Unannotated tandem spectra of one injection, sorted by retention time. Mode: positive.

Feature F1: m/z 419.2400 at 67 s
401.104 100
275.139 72
127.085 46
402.240 46
359.164 35
345.192 34
293.241 29
361.142 28
383.211 21
375.095 18
197.024 14
375.955 14
227.211 14
149.107 13

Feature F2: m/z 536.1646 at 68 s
299.061 100
281.050 58
149.044 50
415.035 44
344.975 21
359.027 16
167.055 15
223.063 10
221.083 10
341.017 8
239.094 6
326.964 4
225.042 3
503.105 3

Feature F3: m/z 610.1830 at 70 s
355.069 100
285.009 28
221.083 25
299.061 21
149.044 17
239.094 16
281.050 11
400.983 11
415.035 10
418.994 8
167.055 5
344.975 5
266.998 3
225.042 2

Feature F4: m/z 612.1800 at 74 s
357.066 100
285.009 90
149.044 70
287.006 69
355.068 60
221.083 59
299.061 40
286.009 40
239.094 37
356.069 36
301.058 31
402.981 27
281.050 24
223.080 22

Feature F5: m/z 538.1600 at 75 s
301.058 100
299.061 77
417.033 76
149.044 74
283.047 53
281.050 44
300.061 37
346.973 27
167.055 22
282.050 21
361.025 20
151.041 19
416.035 14
150.043 10

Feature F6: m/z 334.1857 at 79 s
317.177 100
316.185 63
171.096 35
169.088 28
157.084 28
299.140 26
187.098 25
204.160 25
109.051 20
271.259 18
113.150 17
257.101 16
97.035 12
298.265 12

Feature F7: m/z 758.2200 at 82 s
299.061 100
359.027 61
281.050 58
415.035 56
355.068 48
149.044 40
429.088 31
221.083 30
341.017 30
225.042 22
239.094 19
167.055 15
503.105 13
344.975 8

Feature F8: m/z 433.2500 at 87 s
98.984 100
210.949 35
208.952 24
320.918 6
322.914 5
212.946 4
363.024 3

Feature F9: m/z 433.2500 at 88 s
320.930 100
322.941 67
416.293 21
415.152 20
319.006 11
210.951 11
373.093 9
345.185 9
289.031 6
343.185 6
398.259 6
390.722 5
376.120 5
323.920 5

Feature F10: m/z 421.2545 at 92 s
403.327 100
361.120 36
377.246 25
404.258 21
359.217 18
358.303 18
307.242 17
211.236 12
363.223 11
412.792 8
231.092 7
386.041 7
281.295 7
291.319 7

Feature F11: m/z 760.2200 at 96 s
299.061 100
149.044 60
281.050 55
417.034 49
301.058 49
355.068 46
359.027 43
357.067 36
361.024 33
221.083 32
300.061 32
415.035 31
431.085 29
360.029 25

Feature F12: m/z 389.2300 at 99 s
371.234 100
372.219 92
329.153 39
327.134 19
288.311 14
279.186 13
155.129 13
345.267 12
311.296 11
125.149 10
207.159 10
326.367 9
307.101 9
317.223 9

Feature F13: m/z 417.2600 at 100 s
399.251 100
400.184 35
373.056 26
357.167 24
340.392 16
329.253 16
381.319 16
285.066 15
255.069 13
215.096 13
372.244 11
359.099 10
355.083 10
333.392 10

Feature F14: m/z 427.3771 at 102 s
315.266 100
269.226 100
185.212 45
297.272 22
287.301 21
409.235 21
129.101 14
203.090 14
367.321 9
295.274 7
339.200 6
410.283 6
365.336 4
384.209 4

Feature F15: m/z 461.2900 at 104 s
443.185 100
444.173 50
401.205 34
403.181 31
418.038 28
401.959 27
426.233 22
341.180 20
416.214 17
425.459 15
329.254 15
271.105 15
399.040 14
269.098 13

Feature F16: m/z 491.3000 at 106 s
473.194 100
474.272 61
430.999 35
432.002 34
403.145 32
456.225 18
447.183 17
455.370 17
429.048 15
415.130 15
433.306 14
401.127 14
468.815 12
428.286 10

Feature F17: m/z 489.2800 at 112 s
471.225 100
401.123 74
328.309 50
445.209 42
472.178 39
429.143 35
327.308 32
464.877 29
385.442 25
453.267 25
427.138 24
431.448 23
459.064 21
481.223 19

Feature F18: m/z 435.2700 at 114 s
98.984 100
210.949 16
212.947 6
208.952 5
417.184 4
322.910 4
365.817 3
92.896 3
102.934 3

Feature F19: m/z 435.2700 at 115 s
323.041 100
417.317 80
320.964 43
324.980 43
375.136 38
210.989 36
391.109 25
390.214 17
323.985 16
291.160 14
373.128 14
399.130 13
275.230 12
426.443 10

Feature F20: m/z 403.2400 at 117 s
385.191 100
386.066 57
329.281 54
342.997 30
359.219 25
289.273 15
357.236 15
211.189 13
271.202 13
340.204 12
345.227 10
325.317 10
305.161 9
197.220 9

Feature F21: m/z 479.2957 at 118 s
461.210 100
419.113 54
462.174 51
479.290 39
420.129 23
435.181 20
416.313 18
417.174 17
319.283 17
333.235 15
379.260 15
434.460 15
426.038 14
436.127 14

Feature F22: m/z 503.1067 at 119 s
281.004 100
485.281 47
415.055 43
341.053 22
486.176 20
458.990 15
443.050 13
221.037 13
440.131 11
445.263 10
416.945 9
369.097 8
413.187 8
426.259 7

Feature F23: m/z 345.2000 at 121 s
327.091 100
328.283 76
309.246 42
271.180 38
300.927 35
285.212 25
299.162 21
317.352 18
263.093 15
275.332 13
269.144 11
241.227 11
283.116 11
213.118 11

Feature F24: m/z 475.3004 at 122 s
457.391 100
415.145 58
431.077 47
458.326 47
387.228 33
417.094 24
440.151 20
432.158 18
439.379 16
343.276 13
305.137 13
416.190 12
291.182 12
445.205 11

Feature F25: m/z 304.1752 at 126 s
287.133 100
269.132 39
286.147 39
258.949 21
152.196 16
243.974 12
219.062 11
206.155 10
241.098 10
125.076 9
255.059 8
142.973 8
237.197 7
153.022 6

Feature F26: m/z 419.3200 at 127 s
275.169 100
401.246 95
293.238 46
402.239 33
345.190 27
383.434 21
375.320 16
374.358 14
356.335 14
360.194 13
233.225 13
304.261 12
376.143 11
274.321 10

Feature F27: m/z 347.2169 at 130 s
331.194 100
313.183 52
330.336 47
285.122 16
169.200 16
288.199 15
304.020 13
289.017 11
312.207 10
302.309 8
233.086 6
179.208 6
303.058 6
126.991 6

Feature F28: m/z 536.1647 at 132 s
299.061 100
281.050 57
149.044 47
415.035 43
344.975 20
359.028 15
167.055 15
223.063 10
221.084 10
341.017 7
239.094 7
326.964 5
225.042 3
503.106 3

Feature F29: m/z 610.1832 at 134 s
355.069 100
285.009 28
221.083 25
299.061 22
239.094 17
149.044 16
281.050 11
415.035 10
400.983 10
418.994 8
167.055 5
344.975 4
266.998 3
225.042 2

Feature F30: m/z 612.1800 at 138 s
357.067 100
285.009 98
287.006 76
355.069 71
149.044 69
221.083 59
299.061 48
239.094 43
356.069 41
286.009 39
301.057 38
402.982 35
281.050 28
223.080 27

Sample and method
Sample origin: Homo sapiens
Instrument: LTQ Orbitrap Velos
Method: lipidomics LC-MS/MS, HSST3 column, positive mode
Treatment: icMERS-CoV infection
Material: primary lung fibroblasts
Time: 36 h
Study: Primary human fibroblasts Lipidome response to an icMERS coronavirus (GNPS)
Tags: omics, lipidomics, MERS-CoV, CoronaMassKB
